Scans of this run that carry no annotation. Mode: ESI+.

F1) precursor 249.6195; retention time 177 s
{"mzs": [89.0590, 94.9078, 121.0313, 139.0511, 145.0127, 152.0589, 161.0652, 163.0267, 174.0750, 182.0455, 183.0818, 189.0422, 196.0877, 205.0396, 205.0906, 207.0537, 218.0986, 219.1110, 227.1040, 228.1097, 231.0567, 233.0709], "intensities": [13, 7, 6, 17, 14, 7, 21, 26, 8, 5, 9, 29, 13, 9, 58, 35, 5, 7, 100, 5, 9, 34]}

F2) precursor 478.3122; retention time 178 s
{"mzs": [87.0439, 89.0592, 133.0857, 134.0896, 177.1118, 178.1152, 221.1380, 265.1646, 309.1909, 371.2272, 415.2547, 459.2800, 460.2836, 461.2859, 476.3067, 478.3122], "intensities": [2, 31, 36, 2, 23, 2, 7, 5, 3, 3, 3, 100, 25, 5, 61, 3]}

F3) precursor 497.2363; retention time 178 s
{"mzs": [89.0590, 138.0622, 205.0912, 221.0506, 229.1450, 249.1205, 284.0925, 287.1185, 318.0095, 362.7031, 371.1041, 409.1866, 412.8141, 440.3547, 453.0440, 459.1557, 460.1147, 477.1442, 478.1315, 493.7631, 495.2396, 497.2374], "intensities": [1, 1, 1, 1, 1, 1, 2, 1, 1, 1, 1, 1, 1, 2, 1, 2, 1, 2, 2, 1, 19, 100]}

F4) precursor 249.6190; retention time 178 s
{"mzs": [89.9822, 113.0581, 117.0389, 145.0174, 152.0550, 161.0665, 163.0281, 175.0213, 181.0389, 183.0789, 189.0447, 194.0438, 196.0858, 204.0793, 205.0866, 207.0556, 207.0896, 218.1051, 225.0725, 227.1046, 233.0686, 234.0813], "intensities": [4, 4, 6, 20, 11, 7, 18, 4, 8, 24, 13, 4, 11, 4, 27, 28, 4, 4, 7, 100, 17, 5]}

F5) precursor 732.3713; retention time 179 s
{"mzs": [277.9384, 459.2828, 549.3354, 569.3134, 570.3182, 728.4249, 729.3002, 729.4121, 730.3579, 732.3691], "intensities": [2, 2, 3, 43, 10, 3, 2, 3, 2, 100]}

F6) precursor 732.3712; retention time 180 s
{"mzs": [89.0588, 177.1118, 192.1006, 376.1212, 428.1501, 490.7047, 505.3410, 509.1595, 543.2157, 549.7525, 569.3157, 570.3196, 596.1713, 629.5708, 637.2894, 716.3633, 728.4067, 729.4315, 730.4288, 732.3727], "intensities": [4, 4, 1, 2, 2, 2, 2, 2, 2, 1, 40, 13, 2, 1, 1, 2, 2, 5, 2, 100]}

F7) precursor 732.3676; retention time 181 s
{"mzs": [134.0813, 190.9558, 211.1036, 223.0956, 226.1210, 246.1353, 352.3912, 434.0199, 445.7563, 547.3563, 569.1161, 569.3119, 570.3194, 576.1707, 715.3454, 716.3474, 727.4405, 729.2927, 729.3643, 729.4201, 730.0369, 732.3704], "intensities": [3, 3, 3, 3, 3, 3, 3, 3, 4, 4, 3, 37, 13, 4, 7, 3, 3, 3, 4, 3, 3, 100]}

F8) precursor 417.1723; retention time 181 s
{"mzs": [89.0585, 133.0822, 143.0826, 170.0857, 174.0654, 177.1071, 202.1115, 205.0935, 213.0908, 234.0862, 242.1578, 249.0662, 254.1710, 274.1282, 372.2194, 376.7159, 399.1747, 399.2263, 399.2592, 400.2212, 415.2541, 417.1754], "intensities": [9, 7, 7, 5, 6, 9, 7, 9, 6, 5, 6, 6, 5, 5, 6, 7, 5, 9, 6, 7, 6, 100]}

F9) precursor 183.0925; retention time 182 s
{"mzs": [74.9513, 97.9693, 113.9594, 127.0415, 131.9716, 136.0486, 139.0538, 141.9608, 155.0738, 159.9733, 171.0413, 171.0873, 177.9759, 181.0640, 183.0902], "intensities": [8, 16, 7, 5, 7, 4, 8, 13, 6, 11, 8, 5, 8, 8, 100]}

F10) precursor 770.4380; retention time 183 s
{"mzs": [89.0598, 90.0623, 133.0864, 175.1005, 177.1124, 178.1177, 221.1345, 248.1073, 265.1680, 274.1148, 441.2669, 591.3575, 592.3620, 592.6672, 593.3641, 613.3398, 624.9512, 657.3752, 666.6322, 753.3879, 767.3267, 770.4387], "intensities": [37, 2, 44, 3, 22, 3, 6, 3, 3, 2, 3, 38, 12, 2, 5, 16, 2, 2, 2, 2, 3, 100]}

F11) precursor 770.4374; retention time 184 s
{"mzs": [89.0592, 97.0247, 133.0855, 135.1030, 177.1149, 221.1409, 349.0787, 350.1762, 419.2098, 503.3214, 525.3030, 591.2866, 591.3592, 592.3588, 593.3698, 613.3378, 657.3825, 697.1347, 727.1166, 739.8404, 751.3348, 770.4395], "intensities": [18, 3, 39, 3, 12, 7, 3, 3, 3, 5, 3, 5, 41, 7, 3, 7, 3, 3, 3, 3, 3, 100]}

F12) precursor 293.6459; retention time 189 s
{"mzs": [89.0584, 142.0375, 144.0768, 145.0177, 152.0644, 161.0549, 161.0747, 163.0296, 183.0755, 188.1034, 189.0424, 204.9681, 205.0887, 207.0550, 225.0628, 227.1059, 233.0703, 240.1044, 249.1171, 251.0772, 271.1298, 277.0936], "intensities": [42, 18, 12, 23, 17, 12, 15, 39, 21, 11, 26, 11, 18, 60, 19, 52, 70, 18, 39, 23, 100, 67]}

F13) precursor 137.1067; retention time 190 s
{"mzs": [107.0914, 113.0352, 122.0874, 137.1061], "intensities": [7, 6, 11, 100]}

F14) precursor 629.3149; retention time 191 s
{"mzs": [137.0779, 199.1070, 215.0249, 226.0922, 263.1136, 296.2215, 297.0225, 312.9256, 315.1469, 360.6996, 387.3890, 414.9871, 424.1495, 426.3362, 432.0620, 441.1654, 518.0717, 605.1003, 618.1950, 627.1729, 627.3162, 629.3159], "intensities": [1, 1, 1, 1, 2, 1, 1, 1, 2, 1, 1, 1, 2, 1, 1, 2, 1, 2, 1, 1, 8, 100]}

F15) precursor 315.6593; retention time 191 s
{"mzs": [89.0590, 133.0870, 139.0530, 145.0188, 149.0711, 161.0639, 163.0297, 166.0914, 177.1172, 183.0782, 189.0399, 196.0861, 207.0546, 227.1039, 232.1334, 233.0739, 240.1097, 251.0796, 277.0969, 285.1624, 293.1407, 315.6601], "intensities": [30, 11, 8, 9, 9, 8, 11, 10, 5, 13, 7, 12, 30, 11, 6, 9, 11, 19, 21, 6, 48, 100]}

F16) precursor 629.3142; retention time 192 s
{"mzs": [115.0378, 120.0819, 155.9759, 207.0637, 208.9784, 234.8390, 244.2792, 275.1198, 315.1559, 315.6639, 368.1086, 427.2877, 429.0875, 442.1886, 475.1152, 513.0419, 524.9419, 569.3171, 570.3313, 626.2215, 627.3174, 629.3153], "intensities": [2, 2, 2, 2, 2, 2, 2, 2, 5, 3, 2, 2, 2, 2, 2, 2, 2, 13, 2, 3, 80, 100]}

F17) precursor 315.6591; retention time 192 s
{"mzs": [89.0587, 133.0874, 139.0534, 144.0763, 145.0171, 161.0650, 166.0922, 174.0709, 177.1151, 181.0386, 188.1014, 189.0469, 196.0861, 207.0577, 218.1026, 232.1277, 233.0692, 251.0804, 277.0946, 293.1458, 307.1725, 315.6596], "intensities": [18, 17, 7, 10, 9, 15, 20, 7, 6, 5, 7, 6, 6, 20, 13, 8, 8, 17, 19, 41, 8, 100]}

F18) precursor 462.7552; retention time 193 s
{"mzs": [89.0592, 91.0422, 97.0310, 102.0691, 124.0803, 133.0873, 145.0483, 166.0891, 188.1042, 223.1231, 232.1320, 253.1050, 259.1159, 362.2193, 370.7345, 373.2132, 373.7199, 374.7510, 381.1983, 437.2270, 438.2448, 461.2308], "intensities": [67, 12, 9, 14, 18, 48, 10, 11, 20, 10, 12, 10, 10, 48, 50, 100, 28, 10, 23, 10, 9, 11]}

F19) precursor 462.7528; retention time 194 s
{"mzs": [85.0276, 87.0426, 89.0578, 127.0396, 133.0871, 158.0985, 177.1065, 210.1212, 221.1414, 232.1333, 249.1321, 254.1459, 298.1654, 359.0838, 362.2238, 362.7252, 370.7352, 371.2276, 373.2152, 373.7132, 374.2188, 381.1948], "intensities": [14, 18, 81, 20, 100, 11, 13, 29, 16, 12, 12, 21, 23, 11, 57, 42, 22, 41, 68, 55, 18, 18]}

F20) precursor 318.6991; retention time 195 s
{"mzs": [80.0546, 89.0591, 102.0677, 124.0813, 133.0862, 146.0934, 155.0999, 164.1053, 177.1122, 199.1276, 213.1020, 221.1384, 226.0741, 227.1187, 241.0982, 242.1019, 255.1122, 256.0975, 283.1070, 284.1096, 301.1189, 302.1011], "intensities": [21, 100, 21, 16, 89, 8, 14, 7, 43, 7, 5, 8, 11, 5, 27, 5, 6, 15, 33, 8, 28, 10]}

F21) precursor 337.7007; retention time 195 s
{"mzs": [89.0597, 133.0851, 144.0776, 145.0171, 163.0269, 166.0921, 177.1109, 188.1040, 196.0874, 207.0507, 210.1147, 218.1000, 219.1245, 232.1338, 233.0699, 240.1163, 251.0807, 277.0917, 315.1587, 315.6617, 329.1866, 329.6867], "intensities": [100, 47, 36, 11, 12, 45, 34, 46, 7, 8, 7, 9, 8, 6, 22, 11, 15, 10, 12, 7, 16, 9]}

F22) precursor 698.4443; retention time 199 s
{"mzs": [87.0438, 89.0590, 131.0702, 133.0857, 177.1115, 221.1382, 679.4124, 680.4147, 681.4229, 696.4385, 698.4438], "intensities": [3, 26, 2, 28, 8, 2, 25, 6, 2, 100, 6]}

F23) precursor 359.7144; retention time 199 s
{"mzs": [89.0591, 133.0853, 144.0778, 155.0926, 166.0902, 177.1122, 178.1144, 188.1035, 207.0546, 210.1199, 221.1374, 232.1309, 233.0696, 254.1481, 276.1600, 277.0969, 337.1735, 340.7131, 341.2114, 351.2011, 351.7000, 358.2007], "intensities": [100, 97, 49, 7, 50, 31, 12, 51, 8, 29, 17, 36, 10, 16, 9, 8, 14, 8, 9, 29, 19, 7]}

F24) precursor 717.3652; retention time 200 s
{"mzs": [154.9297, 233.0762, 282.9398, 291.0941, 308.9263, 330.6646, 340.0544, 341.1315, 362.0550, 377.1655, 412.1022, 430.1677, 434.0029, 503.1554, 552.5990, 605.3592, 657.3578, 675.0720, 708.1777, 709.7288, 715.3691, 717.3708], "intensities": [3, 3, 3, 3, 3, 4, 5, 3, 3, 3, 3, 3, 4, 3, 4, 5, 17, 4, 3, 4, 100, 89]}

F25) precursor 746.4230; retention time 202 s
{"mzs": [726.4525, 742.4620, 743.4662, 746.4244], "intensities": [2, 3, 3, 100]}

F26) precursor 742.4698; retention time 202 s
{"mzs": [87.0450, 89.0593, 133.0864, 177.1129, 723.4369, 724.4389, 740.4639, 742.4697], "intensities": [5, 25, 34, 11, 20, 7, 100, 10]}

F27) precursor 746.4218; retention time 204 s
{"mzs": [87.0441, 129.0535, 258.0966, 265.0722, 320.1052, 386.3506, 438.7321, 455.0281, 490.2073, 521.0008, 545.4653, 555.0014, 657.0204, 685.2635, 689.1595, 695.8795, 698.5885, 717.6888, 743.4823, 744.2681, 744.4810, 746.4242], "intensities": [3, 3, 2, 2, 3, 3, 4, 3, 2, 2, 2, 2, 3, 4, 4, 3, 3, 3, 5, 2, 2, 100]}

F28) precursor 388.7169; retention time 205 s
{"mzs": [89.0575, 103.0372, 103.0736, 131.0657, 133.0847, 144.0791, 147.0636, 166.0952, 173.0813, 217.1118, 221.1393, 232.1311, 243.1534, 265.1620, 274.0437, 295.6935, 298.1683, 301.0632, 320.1829, 357.6616, 365.1609, 386.0996], "intensities": [100, 53, 38, 21, 29, 46, 26, 20, 56, 17, 33, 51, 17, 30, 18, 30, 35, 18, 28, 19, 18, 21]}

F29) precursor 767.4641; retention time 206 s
{"mzs": [87.0430, 89.0583, 133.0861, 171.1146, 175.0955, 177.1122, 221.1391, 225.1496, 283.2422, 298.0547, 309.1879, 343.2002, 353.2151, 397.2524, 415.2802, 419.1830, 503.1185, 521.1780, 591.3510, 618.1816, 722.7151, 767.4700], "intensities": [13, 49, 54, 10, 12, 43, 12, 8, 9, 8, 14, 8, 16, 8, 9, 10, 11, 8, 10, 12, 8, 100]}

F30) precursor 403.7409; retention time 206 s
{"mzs": [89.0596, 90.0626, 133.0852, 144.0776, 155.1007, 166.0900, 177.1121, 188.1032, 210.1182, 221.1374, 232.1298, 243.1502, 254.1424, 276.1572, 373.2137, 384.2372, 384.7404, 385.2408, 392.7506, 395.2282, 395.7280, 396.2279], "intensities": [100, 8, 83, 20, 10, 35, 47, 44, 42, 32, 35, 19, 23, 12, 12, 35, 23, 9, 9, 72, 21, 7]}

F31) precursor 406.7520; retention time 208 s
{"mzs": [80.0544, 87.0434, 89.0590, 90.0629, 102.0682, 103.0378, 124.0796, 131.0724, 133.0862, 134.0882, 146.0942, 155.0985, 164.1051, 168.1064, 177.1131, 178.1152, 186.1180, 193.0510, 199.1275, 221.1360, 239.1465, 243.1511], "intensities": [15, 10, 100, 5, 26, 7, 17, 4, 95, 4, 15, 22, 3, 8, 52, 6, 4, 3, 14, 11, 3, 7]}

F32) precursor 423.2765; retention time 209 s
{"mzs": [89.0594, 133.0864, 144.0749, 155.0782, 155.1016, 166.0868, 177.1128, 188.1037, 199.1268, 210.1181, 221.1368, 232.1257, 233.0698, 243.1525, 309.1898, 403.2096, 406.2531, 406.7467, 414.7621, 417.2393, 417.7509, 421.2208], "intensities": [100, 85, 26, 11, 12, 18, 75, 33, 11, 35, 22, 11, 9, 12, 15, 11, 55, 10, 13, 39, 11, 12]}

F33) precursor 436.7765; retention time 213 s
{"mzs": [87.0429, 89.0597, 90.0646, 103.0418, 131.0672, 133.0851, 144.0779, 146.0905, 155.1003, 166.0899, 175.0969, 177.1122, 188.1035, 199.1275, 210.1149, 221.1387, 243.1514, 254.1446, 287.1793, 384.2290, 428.2638, 435.2253], "intensities": [9, 100, 7, 12, 10, 84, 7, 7, 25, 22, 7, 57, 19, 23, 11, 32, 10, 6, 7, 7, 10, 7]}

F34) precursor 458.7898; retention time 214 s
{"mzs": [87.0430, 89.0591, 102.0680, 124.0779, 131.0697, 133.0865, 134.0905, 144.0786, 166.0919, 175.0958, 177.1125, 188.1043, 199.0975, 199.1239, 210.1183, 221.1408, 232.1277, 239.1493, 243.1516, 309.1918, 450.2768, 457.2339], "intensities": [18, 87, 16, 8, 11, 100, 12, 16, 13, 5, 53, 11, 6, 25, 9, 23, 8, 6, 9, 8, 7, 43]}

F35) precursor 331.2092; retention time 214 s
{"mzs": [91.0032, 137.0085, 149.0635, 162.0515, 182.0685, 190.0847, 205.1005, 215.1169, 216.0964, 233.1239, 250.0559, 255.1138, 289.0677, 293.1731, 297.1807, 301.1184, 302.9423, 312.1853, 315.1280, 329.1956, 329.6742, 331.2085], "intensities": [3, 2, 2, 3, 2, 2, 2, 4, 2, 2, 3, 4, 2, 2, 2, 5, 2, 2, 2, 19, 2, 100]}

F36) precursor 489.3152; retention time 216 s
{"mzs": [89.0589, 102.0689, 133.0866, 144.0782, 155.1007, 166.0902, 177.1136, 188.1040, 210.1154, 221.1388, 232.1313, 254.1422, 265.1629, 320.1841, 472.2910, 472.7898, 480.8012, 481.3065, 483.2801, 483.7824, 487.2552, 487.7639], "intensities": [61, 9, 100, 16, 11, 32, 48, 18, 18, 26, 7, 18, 8, 7, 22, 7, 24, 21, 36, 18, 10, 7]}

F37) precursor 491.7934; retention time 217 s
{"mzs": [89.0591, 133.0860, 134.0859, 144.0782, 149.0214, 166.0903, 177.1123, 188.1025, 193.0529, 210.1178, 221.1389, 232.1287, 237.0768, 254.1426, 265.1680, 276.1548, 469.2570, 472.2890, 475.1999, 480.7975, 483.2806, 483.7815], "intensities": [100, 84, 12, 24, 16, 42, 56, 42, 32, 28, 19, 11, 10, 22, 15, 16, 10, 23, 10, 37, 61, 33]}

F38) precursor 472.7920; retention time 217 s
{"mzs": [80.0542, 87.0448, 89.0591, 90.0630, 102.0680, 103.0371, 110.0999, 111.0726, 124.0796, 127.1108, 133.0863, 146.0937, 149.0283, 155.1009, 168.1060, 175.0983, 177.1124, 193.0487, 199.1255, 221.1384, 237.0745, 459.2740], "intensities": [9, 10, 100, 5, 14, 6, 5, 4, 5, 22, 86, 8, 8, 27, 7, 9, 67, 20, 47, 23, 6, 7]}

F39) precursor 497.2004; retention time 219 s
{"mzs": [80.0540, 87.0435, 89.0591, 90.0631, 102.0677, 103.0396, 124.0804, 133.0851, 134.0908, 146.0955, 155.0983, 175.0993, 177.1116, 178.1153, 199.1291, 221.1398, 243.1507, 265.1654, 488.8070, 494.2677, 494.7720, 497.1992], "intensities": [19, 13, 96, 9, 6, 5, 20, 100, 15, 12, 23, 5, 51, 5, 15, 14, 9, 10, 6, 9, 11, 58]}

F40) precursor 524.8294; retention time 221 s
{"mzs": [87.0423, 89.0591, 124.0807, 133.0859, 134.0894, 155.1012, 166.0904, 177.1113, 188.1031, 199.1247, 210.1182, 221.1389, 232.1273, 243.1534, 254.1455, 276.1566, 309.1870, 353.2156, 516.3148, 516.8144, 523.2740, 524.8337], "intensities": [7, 86, 10, 100, 12, 8, 15, 54, 7, 24, 15, 33, 8, 24, 11, 8, 11, 8, 12, 9, 47, 11]}

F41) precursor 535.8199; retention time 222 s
{"mzs": [89.0590, 133.0860, 149.0262, 166.0906, 177.1120, 188.1029, 193.0499, 194.0501, 210.1186, 221.1398, 232.1319, 237.0750, 254.1419, 516.3147, 516.8161, 519.2427, 520.2456, 524.8258, 525.3301, 527.3092, 527.8096, 535.8157], "intensities": [41, 74, 22, 14, 33, 16, 100, 10, 15, 18, 17, 23, 9, 10, 12, 31, 11, 8, 16, 44, 24, 25]}

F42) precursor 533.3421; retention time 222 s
{"mzs": [89.0587, 133.0860, 144.0784, 149.0236, 166.0922, 177.1121, 188.1042, 193.0491, 221.1393, 232.1308, 237.0749, 254.1453, 265.1645, 276.1544, 516.3125, 516.8169, 519.2462, 524.8280, 525.3260, 527.3080, 527.8024, 533.3458], "intensities": [69, 89, 8, 15, 8, 29, 15, 100, 24, 19, 29, 11, 10, 12, 11, 8, 41, 32, 21, 37, 10, 17]}

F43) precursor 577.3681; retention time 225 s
{"mzs": [89.0588, 133.0869, 144.0751, 149.0235, 177.1115, 193.0501, 221.1380, 232.1295, 237.0769, 243.1533, 254.1421, 265.1605, 295.6940, 560.3459, 563.2706, 568.8613, 569.3561, 569.8596, 571.3323, 571.8365, 572.3358, 577.3691], "intensities": [54, 79, 8, 23, 38, 100, 20, 26, 27, 9, 9, 11, 11, 11, 42, 32, 30, 15, 41, 15, 10, 27]}

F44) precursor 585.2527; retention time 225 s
{"mzs": [133.0860, 194.0521, 195.0575, 238.0816, 419.2178, 565.2808, 582.1842, 582.3219, 582.8258, 583.3275, 585.2515], "intensities": [1, 3, 1, 1, 1, 1, 2, 61, 46, 19, 100]}

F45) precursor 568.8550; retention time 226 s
{"mzs": [87.0421, 89.0587, 90.0618, 102.0687, 103.0382, 133.0858, 134.0896, 155.0989, 177.1110, 188.1052, 199.1255, 210.1181, 221.1391, 232.1311, 243.1508, 254.1421, 265.1658, 276.1558, 560.3351, 560.8396, 567.3005, 568.8525], "intensities": [12, 50, 7, 6, 6, 100, 9, 12, 51, 14, 17, 12, 28, 19, 14, 12, 13, 7, 8, 14, 28, 9]}

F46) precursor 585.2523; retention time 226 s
{"mzs": [80.0534, 87.0426, 89.0585, 102.0688, 124.0822, 131.0695, 133.0851, 146.0905, 155.0983, 177.1109, 193.0451, 199.1245, 217.1038, 221.1391, 265.1640, 283.1560, 565.2725, 575.8559, 582.3232, 582.8257, 583.3294, 585.2521], "intensities": [3, 3, 11, 3, 2, 3, 15, 2, 5, 9, 3, 6, 2, 4, 6, 3, 4, 4, 68, 47, 17, 100]}

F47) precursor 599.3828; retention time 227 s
{"mzs": [89.0592, 133.0853, 144.0744, 155.1001, 166.0917, 177.1120, 188.1039, 199.1227, 210.1173, 221.1383, 254.1436, 265.1664, 276.1582, 353.2194, 582.3512, 590.8690, 591.3655, 591.8716, 593.3502, 593.8465, 597.2999, 599.3817], "intensities": [67, 100, 8, 9, 16, 43, 8, 8, 22, 18, 17, 7, 17, 7, 12, 78, 24, 20, 51, 35, 12, 33]}

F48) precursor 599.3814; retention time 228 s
{"mzs": [87.0419, 89.0592, 103.0382, 124.0805, 131.0672, 133.0865, 134.0874, 177.1145, 188.1021, 210.1158, 221.1370, 254.1441, 276.1569, 295.6978, 339.2027, 590.8616, 591.3634, 591.8678, 593.3458, 593.8507, 597.3383, 599.3800], "intensities": [13, 100, 12, 20, 15, 100, 13, 50, 26, 20, 22, 13, 15, 20, 12, 46, 37, 18, 44, 27, 16, 38]}

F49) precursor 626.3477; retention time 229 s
{"mzs": [89.0591, 133.0851, 144.0770, 149.0234, 166.0893, 177.1127, 193.0500, 210.1150, 232.1304, 237.0762, 541.0079, 607.2967, 615.3600, 615.8611, 622.0268, 623.0311, 623.3420, 623.8753, 624.0356, 624.3210, 624.3705, 626.3517], "intensities": [19, 19, 9, 8, 7, 13, 45, 5, 9, 22, 7, 22, 13, 12, 6, 100, 7, 38, 36, 31, 19, 88]}

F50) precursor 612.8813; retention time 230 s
{"mzs": [87.0433, 89.0589, 103.0353, 124.0795, 131.0712, 133.0864, 144.0784, 166.0938, 175.0976, 177.1122, 188.1048, 199.1344, 210.1178, 221.1378, 232.1301, 243.1530, 252.1640, 265.1712, 295.6917, 604.3771, 611.3301, 612.8836], "intensities": [12, 100, 9, 11, 10, 99, 17, 21, 8, 71, 14, 9, 16, 35, 9, 21, 15, 9, 14, 10, 27, 13]}

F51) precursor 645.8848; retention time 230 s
{"mzs": [87.0431, 89.0592, 117.0903, 133.0853, 166.0897, 175.0926, 177.1116, 188.1010, 210.1165, 221.1413, 232.1290, 634.8934, 635.3994, 635.9020, 637.3758, 637.8718, 638.3663, 643.2723, 643.4059, 643.9122, 644.0125, 645.8818], "intensities": [8, 70, 15, 78, 12, 8, 57, 11, 8, 11, 16, 28, 34, 15, 47, 22, 13, 14, 33, 37, 10, 100]}

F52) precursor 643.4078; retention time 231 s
{"mzs": [87.0435, 89.0591, 102.0666, 124.0815, 133.0848, 134.0863, 144.0788, 166.0889, 177.1116, 178.1139, 188.1054, 221.1412, 232.1292, 243.1563, 254.1439, 276.1575, 298.1647, 634.8890, 635.4014, 637.3666, 637.8810, 643.4099], "intensities": [19, 74, 17, 15, 83, 22, 26, 30, 46, 15, 15, 36, 26, 16, 14, 17, 14, 77, 32, 67, 15, 100]}

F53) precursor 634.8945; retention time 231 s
{"mzs": [80.0537, 87.0423, 89.0592, 102.0678, 124.0805, 133.0848, 134.0895, 144.0783, 166.0926, 177.1120, 188.1030, 199.1257, 210.1172, 221.1384, 232.1322, 243.1502, 254.1403, 276.1538, 309.1868, 626.8756, 633.3405, 634.8971], "intensities": [13, 21, 100, 13, 11, 86, 13, 12, 12, 59, 19, 15, 29, 12, 19, 13, 21, 9, 9, 10, 43, 19]}

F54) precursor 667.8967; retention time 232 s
{"mzs": [87.0433, 89.0594, 133.0872, 149.0231, 177.1130, 193.0498, 194.0498, 221.1389, 237.0771, 243.1574, 265.1685, 295.6906, 648.8965, 651.3282, 652.3448, 656.9036, 657.4141, 659.3864, 659.8931, 665.4191, 665.9226, 667.8968], "intensities": [9, 89, 32, 15, 25, 95, 11, 12, 52, 9, 13, 11, 9, 19, 8, 30, 14, 20, 14, 39, 37, 100]}

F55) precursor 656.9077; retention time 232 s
{"mzs": [80.0549, 87.0433, 89.0591, 133.0859, 134.0879, 144.0782, 155.0969, 175.0971, 177.1126, 188.1027, 199.1257, 221.1420, 254.1448, 265.1675, 276.1559, 298.1717, 309.1967, 648.4037, 653.3742, 654.3892, 655.3513, 656.9034], "intensities": [11, 20, 71, 100, 12, 15, 15, 12, 57, 19, 27, 31, 27, 12, 20, 11, 13, 13, 25, 11, 68, 21]}

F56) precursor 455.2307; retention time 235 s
{"mzs": [80.0556, 89.0591, 102.0685, 111.1161, 112.1205, 124.0823, 127.1120, 129.1289, 131.0689, 133.0848, 155.1003, 166.0878, 168.1057, 175.0968, 177.1120, 199.1241, 210.1165, 221.1421, 243.1537, 265.1709, 309.0997, 419.2047], "intensities": [24, 74, 16, 100, 15, 26, 46, 27, 10, 38, 15, 12, 14, 9, 20, 16, 7, 24, 8, 9, 17, 7]}

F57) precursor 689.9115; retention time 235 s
{"mzs": [87.0448, 89.0588, 103.0374, 124.0794, 133.0848, 149.0241, 175.0925, 177.1128, 193.0501, 199.1256, 221.1374, 243.1513, 254.1422, 265.1628, 276.1517, 283.1742, 287.6908, 678.9170, 681.3995, 687.4312, 687.9360, 689.9074], "intensities": [11, 67, 14, 15, 100, 12, 14, 36, 14, 15, 38, 18, 10, 14, 10, 10, 15, 13, 29, 25, 31, 74]}

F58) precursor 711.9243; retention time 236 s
{"mzs": [89.0582, 124.0674, 133.0843, 144.0788, 176.8967, 177.1068, 178.1157, 183.1137, 193.0523, 232.1281, 237.0727, 243.1541, 318.1374, 613.3447, 695.3470, 700.9182, 701.4371, 703.3989, 703.9085, 709.4465, 709.9577, 711.9255], "intensities": [64, 11, 53, 16, 12, 21, 13, 11, 56, 15, 24, 21, 11, 12, 22, 23, 26, 15, 25, 97, 45, 100]}

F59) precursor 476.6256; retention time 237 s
{"mzs": [80.0538, 87.0451, 89.0589, 102.0670, 124.0810, 133.0854, 146.0940, 155.0995, 175.0962, 177.1126, 199.1274, 210.1150, 220.9724, 221.1383, 243.1491, 249.1073, 265.1693, 331.0885, 349.0891, 441.1941, 457.1916, 459.2027], "intensities": [23, 16, 72, 28, 21, 100, 27, 30, 9, 65, 17, 6, 9, 21, 8, 11, 6, 9, 6, 6, 7, 15]}

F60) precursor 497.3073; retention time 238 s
{"mzs": [80.0538, 89.0591, 102.0662, 124.0801, 131.0755, 133.0864, 134.0925, 144.0775, 146.0936, 155.1013, 166.0911, 168.1071, 177.1111, 188.1030, 190.1233, 199.1258, 210.1176, 221.1403, 303.1436, 327.0780, 371.0761, 481.2589], "intensities": [17, 100, 26, 18, 6, 83, 8, 18, 14, 25, 36, 10, 41, 7, 6, 20, 13, 15, 6, 7, 6, 7]}

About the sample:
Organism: Homo sapiens
Acquired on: maXis
Study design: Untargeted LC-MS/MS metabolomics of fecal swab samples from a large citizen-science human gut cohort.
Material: feces
Extract: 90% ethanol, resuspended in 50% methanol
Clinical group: unhealthy (not otherwise specified)
Project: AmericanGut3K dataset
Tags: Fecal
